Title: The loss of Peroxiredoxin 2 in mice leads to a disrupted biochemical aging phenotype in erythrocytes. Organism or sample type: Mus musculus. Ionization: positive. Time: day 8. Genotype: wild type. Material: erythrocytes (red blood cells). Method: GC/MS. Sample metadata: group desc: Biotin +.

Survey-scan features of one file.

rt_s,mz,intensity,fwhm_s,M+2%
666,74.1,9.3e4,3,-
667,299.1,8.5e4,2,-
667,217.3,9.7e4,1,-
667,72.2,5.9e4,1,-
668,133.1,7.9e4,2,-
668,146.3,8.1e4,1,-
669,77.1,7.7e4,1,-
671,96.2,7.3e4,2,-
673,74.0,6.1e4,1,-
673,206.4,1.1e5,3,-
673,191.0,7.8e4,1,-
673,193.0,6.6e4,2,-
674,209.1,8.6e4,7,-
674,205.9,6.1e4,3,-
674,96.2,7.9e4,2,-
675,206.3,9.1e4,3,-
675,131.0,6.3e4,2,-
676,93.0,6.8e4,2,-
676,77.1,8.0e4,3,-
677,205.4,1.0e5,2,-
677,191.1,7.4e4,5,-
677,208.1,1.6e5,7,-
677,281.0,7.8e4,5,-
679,72.6,9.7e4,2,-
680,73.3,1.9e5,4,-
681,115.2,1.2e5,1,-
681,205.8,9.5e4,3,-
681,315.0,6.1e4,2,-
681,57.1,1.8e5,1,-
681,311.7,1.2e5,1,-
681,56.1,1.0e5,1,-
681,71.1,1.0e5,1,-
681,61.1,9.6e4,1,-
681,201.1,9.4e4,1,-
681,97.2,8.8e4,1,-
681,285.4,8.6e4,1,-
681,146.2,8.6e4,2,-
681,143.2,7.0e4,1,-
681,78.1,6.6e4,2,-
681,86.0,6.2e4,2,-
682,69.1,1.7e5,2,-
682,133.1,1.4e5,1,-
682,81.1,1.1e5,1,-
682,315.6,1.1e5,1,-
682,95.1,9.5e4,2,-
682,83.2,8.9e4,1,-
682,54.3,6.8e4,1,-
682,67.1,6.6e4,1,-
682,59.1,6.5e4,2,-
682,94.3,6.0e4,2,-
682,209.1,9.6e4,3,-
684,148.0,6.5e4,7,-
686,73.9,6.0e4,6,-
686,97.0,7.0e4,1,-
686,206.1,6.9e4,5,-
687,281.2,1.3e5,2,-
687,93.0,7.0e4,2,-
688,96.1,7.8e4,2,-
688,206.6,1.7e5,2,-
688,191.1,7.4e4,2,-
689,74.3,7.0e4,4,-
689,205.2,6.3e4,2,-
690,149.2,6.4e4,1,-
691,146.3,6.5e4,3,-
692,96.2,6.5e4,3,-
692,306.2,1.8e5,1,-
692,204.1,1.3e5,1,-
692,265.2,9.5e4,2,-
692,221.2,8.3e4,3,-
692,317.3,6.1e4,2,-
692,55.1,6.1e4,2,-
693,318.1,1.6e5,1,-
693,191.2,1.5e5,1,-
693,192.3,6.6e4,2,-
694,298.8,7.8e4,1,-
694,72.0,7.8e4,3,-
695,206.7,2.6e5,1,-
695,206.0,6.2e4,3,-
695,149.1,6.7e4,1,-
696,208.3,9.4e4,3,-
697,273.6,8.5e4,1,-
697,115.2,6.0e4,1,-
697,104.1,2.1e5,1,-
697,117.2,1.9e5,2,-
697,77.1,1.7e5,2,-
697,65.1,1.6e5,1,-
697,119.1,1.5e5,1,-
697,106.1,1.2e5,1,-
697,70.1,1.0e5,1,-
697,85.3,8.0e4,2,-
697,54.3,7.8e4,2,-
697,66.0,6.9e4,1,-
697,80.3,6.4e4,2,-
697,76.1,6.1e4,1,-
697,299.2,1.9e5,2,20
697,78.1,1.9e5,1,-
697,134.1,1.5e5,1,-
697,72.2,1.4e5,3,-
697,79.1,1.3e5,1,-
697,56.2,1.3e5,1,-
